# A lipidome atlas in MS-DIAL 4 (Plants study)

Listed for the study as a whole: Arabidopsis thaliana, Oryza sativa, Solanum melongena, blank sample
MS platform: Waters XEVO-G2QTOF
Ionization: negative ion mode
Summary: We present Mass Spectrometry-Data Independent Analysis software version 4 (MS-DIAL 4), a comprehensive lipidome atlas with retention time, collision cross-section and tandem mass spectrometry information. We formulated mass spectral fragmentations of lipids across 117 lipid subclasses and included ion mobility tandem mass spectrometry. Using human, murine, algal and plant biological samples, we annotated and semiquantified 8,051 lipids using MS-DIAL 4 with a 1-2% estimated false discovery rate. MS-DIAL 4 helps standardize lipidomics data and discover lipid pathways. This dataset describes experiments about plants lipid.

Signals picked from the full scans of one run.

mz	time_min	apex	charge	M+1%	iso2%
322.7225	12.00	2.3e2	-	-	-
159.9747	12.00	4.0e2	-	-	-
195.8095	12.00	3.3e2	-	-	-
144.9214	12.00	2.3e2	-	-	-
101.9317	12.01	2.8e2	-	-	-
199.8032	12.01	2.5e2	-	-	-
146.9635	12.01	6.7e2	-	-	-
255.8244	12.01	3.2e2	-	-	-
197.8058	12.01	3.0e2	-	-	-
243.8982	12.02	2.7e2	-	-	-
226.8992	12.02	2.3e2	-	-	-
211.8475	12.03	2.2e2	-	-	-
150.0679	12.03	2.2e2	-	-	-
245.9498	12.03	3.8e2	-	-	-
219.8418	12.04	3.2e2	-	-	-
184.8879	12.04	2.3e2	-	-	-
123.0581	12.04	3.5e2	-	-	-
322.7151	12.04	3.0e2	-	-	-
162.8940	12.04	2.9e2	-	-	-
224.8968	12.05	2.4e2	-	-	-
134.8942	12.05	3.5e2	-	-	-
231.9338	12.06	4.9e2	-	-	-
127.0503	12.06	3.4e2	-	-	-
110.0347	12.06	2.2e2	-	-	-
121.0408	12.06	2.2e2	-	-	-
255.8197	12.07	2.3e2	-	-	-
255.8236	12.07	2.9e2	-	-	-
130.9928	12.07	2.5e2	-	-	-
107.0237	12.07	2.3e2	-	-	-
146.9653	12.08	6.3e2	-	-	-
156.9800	12.08	2.9e2	-	-	-
197.8086	12.08	2.7e2	-	-	-
322.7196	12.08	2.5e2	-	-	-
159.9759	12.09	5.0e2	-	-	-
187.9391	12.09	4.3e2	-	-	-
144.8780	12.09	3.9e2	-	-	-
136.0511	12.09	3.2e2	-	-	-
146.9187	12.10	3.9e2	-	-	-
123.0566	12.10	3.8e2	-	-	-
142.8813	12.10	3.6e2	-	-	-
